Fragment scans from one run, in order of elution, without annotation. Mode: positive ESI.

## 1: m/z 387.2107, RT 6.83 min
vs (50-100%): m/z 385.2907
s (20-50%): m/z 387.2067; 267.1581; 303.1820; 285.1762; 359.2116
m (5-20%): m/z 385.1748; 341.2041; 365.2248; 309.2052; 333.7270; 251.1350; 335.2266; 219.1759; 378.2339; 286.2552; 112.9895; 175.1428; 137.1354; 191.1050; 315.1764; 355.2380; 110.9760; 274.9700; 284.0437; 286.1777; 297.1768; 321.2653; 144.0877; 287.1768; 342.2088; 221.7558; 320.2066; 357.1470; 369.2650; 345.2043

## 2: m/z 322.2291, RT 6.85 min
vs (50-100%): m/z 322.2266
s (20-50%): m/z 131.0025; 320.2256
m (5-20%): m/z 303.1832; 223.0504; 267.1605; 112.0289; 219.1199; 148.1196; 217.1286; 300.1576; 115.0530; 199.1673; 285.1777; 278.0578; 313.2571; 293.2033; 181.1006; 211.2056; 265.1516; 286.2315; 285.2437; 103.0748; 197.1501; 286.1676; 147.1112; 265.1840; 303.2583; 149.0099; 160.0880; 291.2198; 157.0953; 199.1055; 209.1080; 319.2199

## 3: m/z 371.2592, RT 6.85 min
vs (50-100%): m/z 371.2559
s (20-50%): m/z 369.2590
m (5-20%): m/z 335.2937; 222.1264; 109.1011; 264.1123; 188.0604; 355.2647; 334.7275; 117.0102; 283.2157; 127.1077; 362.1362; 134.1083; 263.2429; 264.1673; 305.2109; 235.0696; 345.2708; 353.3069; 133.1007; 227.1336; 111.1165; 185.0105; 192.8838; 260.1424; 331.2047; 195.1737; 271.3190; 341.1853; 205.0839; 328.1547; 234.0131; 261.2228; 345.2339; 348.2395

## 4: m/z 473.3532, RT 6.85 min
vs (50-100%): m/z 322.2251
s (20-50%): m/z 322.7246; 471.3147
m (5-20%): m/z 342.7404; 359.2220; 323.2286; 320.2244; 471.2809; 149.0706; 198.1350; 328.7210; 467.2669; 226.1340; 319.2208; 418.2696; 259.1514; 295.1969; 112.0275; 323.7252; 315.1667; 205.1295; 345.7333; 179.1027; 359.1050; 363.0079; 385.1318; 415.2223; 121.0973; 375.1552; 267.1635; 324.2330; 364.1502; 454.3474; 227.1348; 324.8712; 359.1616

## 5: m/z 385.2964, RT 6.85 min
vs (50-100%): m/z 385.2914
m (5-20%): m/z 267.1602; 303.1822; 285.1749; 383.2382; 365.2290; 383.2753; 325.2297; 242.1385; 304.1953; 208.1091; 359.2408; 98.9740; 59.0132
w (0-5%): m/z 324.1935; 105.0747; 169.0981; 214.0585; 286.1743; 119.0864; 223.0737; 196.1147; 233.1249; 375.2439; 225.0758; 283.1588; 341.2002; 131.0011; 323.3126; 142.0736; 183.0584; 226.9668; 282.1617; 369.2742; 382.2935; 225.1146

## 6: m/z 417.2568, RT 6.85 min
vs (50-100%): m/z 417.2513
s (20-50%): m/z 371.2529; 283.1938
m (5-20%): m/z 275.1888; 390.2458; 389.2527; 337.2362; 335.1428; 126.1132; 134.1037; 178.0919; 342.1418; 109.0970; 207.0696; 250.0123; 147.0871; 205.1039; 208.1145; 345.2392; 185.0295; 227.0988; 354.8708; 129.0810; 271.0369; 167.1472; 323.1516; 112.0542; 213.1684; 359.7294; 262.1461; 172.9869; 181.0390; 338.8549; 397.2822; 241.1856; 320.2351

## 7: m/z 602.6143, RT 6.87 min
vs (50-100%): m/z 270.3149
s (20-50%): m/z 271.3177; 311.2553
m (5-20%): m/z 602.6061; 313.2675; 312.2563
w (0-5%): m/z 226.9478; 326.1170; 419.2632; 257.0313; 273.3110; 369.1194; 161.0993; 187.1117; 139.0742; 287.1649; 387.7373; 599.3754; 359.2067; 374.2457; 426.8240; 173.1361; 427.2188; 499.6681; 135.0780; 187.8748; 247.2411; 289.1075; 331.2842; 393.3066; 406.1551; 449.3591; 169.1187; 314.2722; 502.7604; 559.2769

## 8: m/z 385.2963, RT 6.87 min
vs (50-100%): m/z 385.2915
m (5-20%): m/z 317.1763; 347.2372; 130.9988; 208.1066; 285.1703; 303.1856; 383.2803; 294.8002; 341.1793; 365.2200; 348.2504; 175.0768; 201.0883; 95.0884; 292.2973; 368.1412; 281.1895; 145.0999; 225.1055; 188.1531; 344.3024; 331.6647; 314.8865; 270.3164; 337.2226; 159.1148; 210.1020; 254.1295; 323.2015; 237.1468; 319.2100; 325.2263; 146.1014; 333.1488; 177.1740

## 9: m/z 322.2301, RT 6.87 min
vs (50-100%): m/z 322.2295; 320.2262
s (20-50%): m/z 159.1148; 131.0010; 264.1413; 278.1838; 183.0718; 300.9109; 219.1758; 274.1882; 252.2420; 187.1498; 308.2223; 201.0169; 253.0741; 95.0806; 131.0648; 309.0615; 161.0967; 292.1612; 303.1888; 303.2251; 314.2440; 167.1445; 284.1542; 123.1118; 267.1678; 282.2819; 211.2026; 88.9660

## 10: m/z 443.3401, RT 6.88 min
vs (50-100%): m/z 443.3336
s (20-50%): m/z 375.2490
m (5-20%): m/z 441.3261; 376.2513; 441.1827; 287.0941; 231.2233; 325.2980; 242.0424; 441.2906; 179.1505; 263.1588; 171.1228; 183.1176; 404.1920; 253.1944; 196.1201; 275.0820; 417.1629; 440.2588; 175.1453; 199.1139; 388.2195; 144.0995; 315.1761; 400.3240; 409.3462; 425.3349; 270.1692; 303.1831; 384.2337; 347.1334; 381.3055; 137.0980; 320.2278; 367.9999

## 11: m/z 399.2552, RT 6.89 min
vs (50-100%): m/z 399.2503
w (0-5%): m/z 396.7387; 396.2433; 116.0800; 135.0827; 344.7864; 189.1756; 175.1453; 171.0968; 210.1078; 315.2221; 359.2331; 283.1692; 385.0613; 136.0769; 274.0466; 190.9041; 232.1352; 241.1330; 353.2004; 285.1751; 313.2429; 342.1859; 109.1032; 121.0633; 152.1530; 333.3342; 396.2805; 377.2048; 377.2396; 257.1758; 274.1421; 343.1807; 391.8515; 254.9552; 289.1414

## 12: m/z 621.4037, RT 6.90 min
vs (50-100%): m/z 621.3950
m (5-20%): m/z 399.2328; 355.2797; 333.2967; 151.1163; 193.1021; 286.3088; 171.1046; 619.3082; 385.6747; 315.1338; 343.1032; 467.6885; 151.0968; 288.3229; 485.3970; 533.2935; 462.3536; 418.2776; 189.1291; 253.1279; 301.2149; 405.4080; 201.0536; 220.2172; 253.1628; 270.2837; 348.1614; 323.1944; 355.1481; 283.1821; 151.0698; 251.0991; 270.3164; 371.2601; 418.2043

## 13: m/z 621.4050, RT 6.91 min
vs (50-100%): m/z 399.2359
s (20-50%): m/z 355.2827; 286.3086; 400.2447; 333.2999; 196.1202; 619.4332
m (5-20%): m/z 161.1297; 213.1887; 134.1083; 137.1004; 379.0820; 450.6978; 618.6219; 470.2963; 171.1021; 185.0971; 191.0665; 245.1707; 345.2273; 368.1833; 472.2147; 495.8185; 619.3511; 123.0765; 259.1546; 272.1653; 289.0848; 303.1663; 312.2539; 396.2212; 131.0831; 147.0798; 441.7805; 486.8760; 489.2284

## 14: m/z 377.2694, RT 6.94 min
vs (50-100%): m/z 375.2492
m (5-20%): m/z 267.2151; 185.1332; 183.0557; 311.2532; 131.0831; 187.1581; 272.0306; 165.1257; 375.1963; 198.9960; 179.1107; 259.1610; 95.0875; 278.1142; 321.0797; 330.2491; 123.1162; 195.0596; 249.1036; 133.0809; 105.0217; 131.0353; 171.0318; 311.1400; 155.0836; 245.0897; 284.1912; 285.2183; 135.0133; 342.1749; 371.2142; 216.1807; 227.0568; 319.1703; 174.1406

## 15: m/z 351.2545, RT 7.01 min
vs (50-100%): m/z 351.2502; 333.2975
s (20-50%): m/z 151.0972
m (5-20%): m/z 334.3048; 152.0990; 145.0163; 261.2180; 189.0450; 232.1434; 348.7454; 133.0847; 328.2469; 336.2651
w (0-5%): m/z 113.1313; 195.1258; 204.1394; 210.1397; 243.2106; 223.1035; 117.0643; 349.3213; 329.2482; 345.2440; 97.0646; 239.1715; 139.1107; 332.7097; 326.2611; 104.0267; 163.0327; 183.2163; 230.1262; 271.2763; 311.1858; 125.1319; 220.2794

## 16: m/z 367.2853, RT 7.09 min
vs (50-100%): m/z 367.2803
s (20-50%): m/z 116.0501
m (5-20%): m/z 171.1203; 347.1448; 350.2620; 334.3017; 295.2175; 297.2592; 303.0971; 147.0823; 289.2668; 188.0605; 203.1816; 333.2109; 275.2704; 363.3835; 163.1114; 309.1562; 141.0553; 243.1090; 110.1013; 227.1258; 325.1763; 107.0919; 172.1033; 232.9123; 330.2565; 358.1703; 329.1867; 266.1346; 365.2628

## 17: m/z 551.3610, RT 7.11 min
vs (50-100%): m/z 551.3542
m (5-20%): m/z 399.2328; 549.2595; 263.1231; 401.2288; 549.3145; 355.2764; 311.2516; 173.0838; 127.0763; 379.2133
w (0-5%): m/z 305.1744; 487.2495; 548.3221; 354.6721; 356.2867; 175.1085; 339.6761; 151.1091; 429.3197; 310.7260; 284.0974; 335.1610; 416.2775; 287.1954; 95.0457; 312.2821; 167.1034; 361.1635; 312.9683; 357.2802; 469.2524; 125.0540; 220.9385; 347.1262; 445.3729

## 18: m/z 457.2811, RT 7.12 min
vs (50-100%): m/z 360.2563; 285.1483; 145.0976; 328.2593; 105.0678; 283.1732; 455.2515; 268.1025; 183.9994; 233.1492; 331.1866; 311.1908; 328.1836; 293.3090; 352.7219; 438.1444; 189.1264; 225.1385; 288.1845; 392.2458; 393.3187; 125.0940; 167.0880; 213.1597; 291.1926; 293.1773; 366.6807; 423.3200; 437.3229; 277.2321; 333.2912; 345.2598; 133.9793; 157.1155; 140.0498; 267.1615

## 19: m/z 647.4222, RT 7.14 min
vs (50-100%): m/z 321.1793; 647.4167
s (20-50%): m/z 321.2359; 322.1849; 399.2352; 311.2514
m (5-20%): m/z 315.1631; 645.4335; 316.1673; 345.2365; 351.2502; 355.2774; 616.2363; 317.2090; 214.1051; 399.2975; 499.2191; 229.1196; 345.2005; 167.0237; 319.2227; 257.1751; 510.7896; 319.1867; 357.2916; 481.7518; 506.3282; 512.3787; 630.4394; 239.1745; 74.9429; 123.0412; 333.1780; 386.2418; 271.1698; 327.2293

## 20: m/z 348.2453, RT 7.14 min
vs (50-100%): m/z 348.2418; 333.2994
m (5-20%): m/z 293.1813; 311.1862; 151.0966; 152.1030; 328.2463; 334.3004; 230.1354; 329.2112; 329.2618; 237.2241; 312.2644
w (0-5%): m/z 311.2542; 112.0294; 149.0128; 296.2716; 341.2368; 149.1362; 173.0968; 317.1652; 173.1178; 245.8131; 328.1727; 297.1081; 297.1596; 304.6930; 133.0848; 240.1358; 295.1696; 163.1444; 223.0481; 107.0817; 205.1637; 217.1093; 121.0995

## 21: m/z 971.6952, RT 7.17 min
vs (50-100%): m/z 315.1622; 643.4222
s (20-50%): m/z 644.4274
m (5-20%): m/z 316.1656; 645.4341; 647.4423; 355.2809; 646.4409; 333.1762; 356.1891; 512.3885; 367.2195; 311.1857; 584.2466; 512.8772; 689.3475; 301.1632; 544.2728; 642.2767; 348.2353; 240.9260; 317.0518; 525.3446; 313.1162; 341.2552; 255.0919; 659.8527; 969.5289; 335.1792; 389.2456; 441.2076; 443.8914; 549.3945; 648.4305; 148.0856; 352.2549

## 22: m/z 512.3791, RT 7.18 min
vs (50-100%): m/z 348.2422; 348.7426
m (5-20%): m/z 311.1891; 512.3728; 350.2551; 230.1352; 349.2455; 293.1783; 223.0487; 350.7563; 351.2621; 385.2204; 312.1940; 368.7557
w (0-5%): m/z 186.1288; 130.9991; 369.2557; 311.2561; 349.7450; 135.1154; 329.1978; 315.1941; 347.6918; 367.2113; 137.1330; 184.1148; 344.2509; 232.1414; 178.1704

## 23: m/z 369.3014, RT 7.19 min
vs (50-100%): m/z 369.2972
m (5-20%): m/z 348.2416; 348.7430; 367.2815
w (0-5%): m/z 349.2409; 293.1751; 311.1902; 329.1976; 195.9197; 358.2570; 245.1271; 322.8976; 349.7305; 225.8857; 226.2059; 367.1812; 295.1799; 139.0767; 197.0943; 287.7253; 335.9522; 358.7130; 149.0148; 346.0924; 350.7474; 189.0826; 255.1333; 131.0056; 166.0939; 325.6682; 97.0607; 294.1784; 346.2405; 327.0776; 98.9701; 224.0528

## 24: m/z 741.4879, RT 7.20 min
vs (50-100%): m/z 413.2186; 311.1878; 293.1785; 329.1987
s (20-50%): m/z 417.2479; 414.2223; 695.4706; 355.2814; 389.2564; 348.7476
m (5-20%): m/z 351.2453; 311.2571; 385.1950; 696.4787; 410.2544; 409.2499; 604.4438; 371.2450; 357.1653; 605.4296; 312.1905; 739.3687; 577.4115; 414.2999; 356.2794; 327.2324; 331.1686; 370.3022; 411.2130; 535.3227; 416.2654; 415.2604; 468.7482; 223.0678; 630.9628; 123.1141

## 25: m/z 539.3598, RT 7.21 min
vs (50-100%): m/z 539.3536; 537.3412
s (20-50%): m/z 377.2360; 399.2353; 498.4926
m (5-20%): m/z 536.3630; 377.7541; 318.1762; 293.1774; 359.6710; 489.5072; 311.1842; 123.1163; 140.0430; 536.4440; 197.0998; 323.2159; 372.7627; 324.6560; 348.2469; 473.1289; 186.1248; 404.2304; 205.0953; 279.2239; 361.2126; 376.1697; 498.3612; 530.2691; 210.0387; 375.8416; 378.2507; 382.1846; 403.1845; 490.0167; 135.1230

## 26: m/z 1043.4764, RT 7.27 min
vs (50-100%): m/z 1043.4634
s (20-50%): m/z 671.2932
m (5-20%): m/z 355.2764; 297.1732; 658.2786; 753.3400; 667.2808; 581.2628; 854.3936; 418.1392; 940.4213; 657.2838; 245.1519; 767.3436; 582.2529; 711.5012; 757.2976; 853.3831; 608.2532; 339.1332; 449.2158; 129.1307; 173.1282; 203.0283; 386.1556; 307.0599; 485.2075; 509.2477; 517.2150; 627.2234; 830.3579; 189.1236; 209.0907; 519.2175; 525.2485; 582.4390

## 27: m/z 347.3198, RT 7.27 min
vs (50-100%): m/z 151.0954; 333.2983
m (5-20%): m/z 344.7568; 287.1413; 307.1346; 308.1464; 141.1687; 280.1858; 133.0822; 345.3743; 345.2357; 274.0630; 309.1721; 259.0584; 328.2411; 199.1588; 325.1366; 338.1992; 125.1385; 123.1140; 199.1167; 334.3051; 326.1710; 261.0547; 336.2220; 197.1416; 178.9828; 220.1049; 327.2286; 198.0537; 230.0747; 291.1578; 332.2921; 152.0941; 329.7284; 336.7477

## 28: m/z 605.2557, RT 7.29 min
vs (50-100%): m/z 453.1708; 281.1023; 602.7392; 602.2457; 309.1286; 603.4278; 270.3120; 311.2487
s (20-50%): m/z 603.2346; 368.1431; 309.1743; 597.3417; 502.7382; 547.3016; 354.2035; 481.2097; 367.1389; 292.1111; 210.0623; 395.1719; 355.2772; 577.7795; 344.2264; 532.2874; 223.1301; 336.7404; 567.4968; 337.2300; 211.0320; 245.0865; 321.1053; 445.3000; 457.3600; 465.3842; 543.3850; 269.0646

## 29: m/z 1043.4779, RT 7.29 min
vs (50-100%): m/z 1043.4656
m (5-20%): m/z 395.1655; 939.4113; 263.1589; 856.4310; 195.0736; 297.1801; 341.1264; 355.2854; 787.3591; 263.0943; 553.2154; 299.1837; 639.0724; 830.3311; 323.0906; 125.0962; 381.1540; 760.4376; 99.0433; 173.0785; 177.0840; 681.3102; 163.1062; 271.1057; 259.1994; 495.2082; 581.2571; 585.2686; 672.3292; 568.2415; 851.3943; 929.4153; 189.0688; 395.2906; 403.2244

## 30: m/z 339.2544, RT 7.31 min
vs (50-100%): m/z 339.2505
m (5-20%): m/z 309.1750; 291.1601; 292.1680
w (0-5%): m/z 289.2023; 202.1501; 181.0845; 266.1766; 133.1042; 224.1361; 291.3046; 296.3366; 337.2375; 233.1370; 313.1478; 329.2010; 322.7544; 109.1032; 163.1088; 322.2969; 328.3204; 125.0005; 138.1230; 119.0863; 161.9847; 186.0976; 211.1489; 337.1281; 218.1281; 244.1682; 245.1083; 274.1718; 309.1316; 337.1926; 135.1151; 149.1264

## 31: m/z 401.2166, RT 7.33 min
vs (50-100%): m/z 401.2117
s (20-50%): m/z 399.3035
m (5-20%): m/z 379.2401
w (0-5%): m/z 175.1544; 384.7256; 317.1975; 109.1032; 355.2028; 373.2249; 365.3409; 187.0328; 223.1747; 270.1660; 367.1376; 182.1198; 284.1643; 349.2318; 119.0429; 125.1252; 187.1117; 344.2508; 303.2598; 125.0161; 343.7524; 107.1000; 175.0531; 191.1765; 356.2216; 399.2618; 149.1313; 185.1296; 209.1598; 151.1530; 169.0981; 172.1163; 241.1515

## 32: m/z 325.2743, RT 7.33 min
vs (50-100%): m/z 323.1949; 299.1872; 129.0968; 293.6805; 323.2504; 196.1118; 283.2056
s (20-50%): m/z 237.2216; 225.1085; 285.2928; 115.0252; 315.7065; 163.1469; 175.1479; 199.1617; 140.0006; 111.1206; 309.1910; 159.1148; 269.1169; 170.0622; 323.1443; 203.1105; 250.1853; 317.1935; 151.0087; 175.0347; 189.1126; 195.0625; 225.0727; 249.1601; 305.2439; 306.1329; 306.2513; 311.2538

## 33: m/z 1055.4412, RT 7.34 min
vs (50-100%): m/z 1055.4280
m (5-20%): m/z 454.1707; 539.2206; 537.2721; 434.1788; 649.1242; 311.0627; 554.2848; 149.0997; 430.9005; 589.2410; 797.3233; 625.2429; 736.1534; 125.0608; 222.0700; 227.1407; 378.1951; 789.4380; 1000.6589; 187.1281; 836.3391; 263.1621; 291.1653; 300.1381; 520.4019; 532.2416; 195.0625; 401.2139; 401.9705; 419.2510; 843.4164; 846.1179; 303.2390; 369.2947; 541.3441

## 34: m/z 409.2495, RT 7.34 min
vs (50-100%): m/z 339.2499; 407.2328; 340.2532; 311.2533; 218.1281
s (20-50%): m/z 285.1314; 161.0993; 272.1849; 364.6706; 251.1728; 117.0707; 275.1217; 122.9727; 131.0831; 407.3594; 287.2054; 375.1242; 229.0555; 360.2486; 351.7676; 393.3224; 306.1434; 177.1529; 398.2878; 244.0376; 111.1143; 152.0352; 310.1787; 353.2490; 369.2113; 95.0806; 151.0821; 312.2820; 356.1691; 388.7688; 169.1291

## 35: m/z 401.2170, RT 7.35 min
vs (50-100%): m/z 401.2116; 399.3074
w (0-5%): m/z 317.1985; 371.1986; 355.2180; 299.1870; 398.2891; 379.2406; 323.2037; 380.3212; 399.2451; 143.0360; 131.1036; 356.2203; 311.2365; 361.2391; 227.1288; 150.0783; 347.6974; 133.1053; 314.1877; 160.0628; 128.1082; 209.1541; 178.9855; 224.1540; 323.2625; 337.3325; 164.1195; 342.7432; 91.0526; 147.0846; 238.1998; 349.2095; 375.8880; 133.0616

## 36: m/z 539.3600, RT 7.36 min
vs (50-100%): m/z 539.3558
m (5-20%): m/z 399.2338; 219.0912; 400.2366; 223.1361; 297.2591; 518.9955; 281.1095; 404.3083; 459.2350; 107.0877; 113.0317; 246.1892; 308.8937; 454.1947; 504.3149; 131.0011; 145.1002; 392.7465; 498.4856; 131.0193; 208.1450; 415.2466; 493.9590; 482.3195; 537.7106; 376.7721; 188.1095; 483.3734; 491.1988; 269.2280; 310.1718; 398.2045; 413.7514; 536.6219; 339.2543

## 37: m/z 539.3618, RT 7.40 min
vs (50-100%): m/z 539.3563
m (5-20%): m/z 413.2482
w (0-5%): m/z 414.2502; 231.1021; 173.1176; 498.9873; 211.0897; 536.5429; 193.0937; 367.1830; 254.1293; 278.1570; 399.2376; 359.2932; 199.1558; 297.1695; 297.2313; 388.7841; 413.8116; 253.1449; 259.0934; 135.1172; 403.0322; 516.4996; 519.1219; 385.2524; 399.2811; 429.2655; 498.4914; 177.1395; 443.1489; 505.3159; 145.0638; 168.9297; 271.1251; 392.2097

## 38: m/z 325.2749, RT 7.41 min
vs (50-100%): m/z 325.2711
m (5-20%): m/z 323.2567
w (0-5%): m/z 207.2097; 311.2485; 288.6844; 317.2003; 206.1282; 285.2387; 272.0172; 284.1842; 154.9273; 238.1595; 292.1712; 279.1072; 316.2404; 121.0993; 109.0220; 295.1692; 213.0025; 280.1956; 217.0504; 303.2560; 283.1919; 322.7470; 145.1022; 167.1058; 225.1262; 243.1365; 112.9924; 191.1790; 246.1281; 267.1579; 260.9355; 269.1591; 297.1782

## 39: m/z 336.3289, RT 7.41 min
vs (50-100%): m/z 319.2978; 336.3260; 301.2896; 320.3027
s (20-50%): m/z 149.1303; 315.2430; 193.1915; 205.1977; 156.1364; 252.2324; 302.2912; 254.2457; 291.1636; 238.2165; 163.1457; 114.0878; 221.2270
m (5-20%): m/z 172.0978; 209.1250; 287.1647; 261.1735; 125.0983; 248.2057; 268.2651; 308.2396; 316.1696; 226.2194; 236.2101; 167.1547; 119.0905; 211.2017; 309.1668; 266.2456; 329.2187; 155.8478; 198.0731

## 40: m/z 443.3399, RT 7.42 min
vs (50-100%): m/z 425.3776; 283.1565; 251.1967; 241.1513; 243.1924; 118.9733; 161.1317; 202.1329; 109.0981; 143.1061; 373.1605; 402.2335; 367.2288; 376.3168; 123.1161; 379.7329; 177.1660; 247.2018; 121.1015; 380.2489
s (20-50%): m/z 173.1307; 316.2899; 392.7421; 107.0846; 201.1550; 257.1556; 276.1194; 292.2052; 309.6844; 314.3144; 342.2150; 344.1138; 244.1462; 294.1920; 318.2078; 349.2946

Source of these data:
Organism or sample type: Cyanobacteria
Mass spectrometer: maXis
Preparation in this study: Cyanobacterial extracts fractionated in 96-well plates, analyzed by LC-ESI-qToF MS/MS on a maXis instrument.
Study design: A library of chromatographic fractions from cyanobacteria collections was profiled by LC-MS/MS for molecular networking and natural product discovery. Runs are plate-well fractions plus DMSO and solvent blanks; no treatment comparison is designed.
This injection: method: LC-ESI-qToF MS/MS, maXis
Data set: Cyanobacteria
Repository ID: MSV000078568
